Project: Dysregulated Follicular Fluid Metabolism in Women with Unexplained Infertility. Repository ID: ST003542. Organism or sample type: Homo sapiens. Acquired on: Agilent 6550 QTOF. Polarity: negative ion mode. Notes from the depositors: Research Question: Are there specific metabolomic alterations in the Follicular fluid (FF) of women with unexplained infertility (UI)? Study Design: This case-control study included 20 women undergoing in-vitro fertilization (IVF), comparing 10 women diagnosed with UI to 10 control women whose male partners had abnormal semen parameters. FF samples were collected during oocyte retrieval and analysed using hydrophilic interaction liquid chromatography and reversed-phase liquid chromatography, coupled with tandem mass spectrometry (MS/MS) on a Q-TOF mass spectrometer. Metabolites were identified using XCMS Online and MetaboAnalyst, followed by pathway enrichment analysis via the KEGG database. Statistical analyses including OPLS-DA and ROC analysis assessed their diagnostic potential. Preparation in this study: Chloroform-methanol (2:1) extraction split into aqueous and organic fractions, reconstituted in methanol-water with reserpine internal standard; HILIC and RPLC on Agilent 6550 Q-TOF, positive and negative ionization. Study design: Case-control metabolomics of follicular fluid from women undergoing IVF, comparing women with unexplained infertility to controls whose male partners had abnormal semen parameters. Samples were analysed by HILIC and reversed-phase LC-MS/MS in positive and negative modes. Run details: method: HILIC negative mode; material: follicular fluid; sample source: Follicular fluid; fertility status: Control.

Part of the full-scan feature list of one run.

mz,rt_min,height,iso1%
190.891,2.37,6.4e2,-
161.948,2.37,6.2e2,-
294.885,2.37,5.5e2,-
275.881,2.37,4.4e2,-
116.990,2.37,4.1e2,-
328.877,2.37,3.8e2,-
100.913,2.37,3.7e2,-
163.001,2.37,3.7e2,-
384.031,2.37,3.0e2,-
263.847,2.41,1.1e3,-
145.060,2.41,6.6e2,-
225.897,2.41,6.1e2,-
304.916,2.41,6.1e2,-
181.838,2.41,5.7e2,-
186.939,2.41,5.4e2,-
175.958,2.41,4.1e2,-
200.919,2.43,5.2e2,-
248.960,2.43,4.8e2,-
278.913,2.43,4.1e2,-
394.849,2.43,3.8e2,-
136.917,2.45,1.0e3,-
162.020,2.45,6.5e2,-
144.902,2.45,6.0e2,-
316.827,2.45,4.8e2,-
184.944,2.45,4.6e2,-
172.960,2.45,4.1e2,-
299.947,2.45,3.2e2,-
299.827,2.45,3.0e2,-
141.890,2.46,1.1e3,-
148.949,2.46,9.6e2,-
159.878,2.46,7.3e2,-
244.895,2.46,7.0e2,-
175.960,2.46,6.4e2,-
270.844,2.46,5.9e2,-
310.932,2.46,2.8e2,-
222.843,2.48,1.1e3,-
263.842,2.48,9.9e2,-
146.901,2.48,5.9e2,-
150.886,2.48,5.2e2,-
262.854,2.48,4.8e2,-
171.021,2.48,4.0e2,-
362.049,2.50,9.8e2,-
248.906,2.50,7.6e2,-
137.023,2.50,5.3e2,-
261.889,2.50,4.2e2,-
286.811,2.50,4.1e2,-
104.911,2.50,4.0e2,-
611.143,2.50,4.0e2,-
337.925,2.50,3.8e2,-
370.738,2.50,3.1e2,-
265.845,2.51,1.1e3,-
258.819,2.51,1.0e3,-
138.916,2.51,8.4e2,-
176.911,2.51,6.5e2,-
262.784,2.51,3.8e2,-
275.876,2.51,3.3e2,-
130.963,2.55,1.0e3,-
239.902,2.55,7.6e2,-
182.901,2.55,5.7e2,-
352.786,2.55,4.9e2,-
316.876,2.55,4.8e2,-
270.798,2.55,4.8e2,-
101.940,2.55,4.8e2,-
202.804,2.55,3.6e2,-
320.846,2.55,3.2e2,-
238.878,2.59,1.0e3,-
294.824,2.59,6.7e2,-
140.867,2.59,5.7e2,-
253.823,2.59,5.2e2,-
168.922,2.59,4.2e2,-
453.075,2.59,4.2e2,-
262.849,2.59,4.0e2,-
170.988,2.59,3.4e2,-
176.957,2.61,4.8e2,-
121.029,2.63,6.3e2,-
102.910,2.63,5.3e2,-
256.956,2.63,3.5e2,-
299.833,2.63,3.4e2,-
190.928,2.64,8.2e2,-
140.917,2.64,5.8e2,-
150.982,2.64,5.8e2,-
144.903,2.64,5.7e2,-
194.948,2.64,5.5e2,-
284.945,2.64,3.6e2,-
263.841,2.66,1.0e3,-
119.914,2.66,9.1e2,-
281.850,2.66,6.6e2,-
182.859,2.66,5.8e2,-
253.044,2.66,4.3e2,-
282.947,2.66,3.8e2,-
354.828,2.66,3.5e2,-
136.913,2.68,9.5e2,-
170.870,2.68,9.3e2,-
130.888,2.68,5.9e2,-
100.914,2.68,5.5e2,-
292.829,2.68,5.3e2,-
176.043,2.68,5.0e2,-
264.991,2.68,4.9e2,-
165.903,2.68,4.7e2,-
317.829,2.68,4.5e2,-
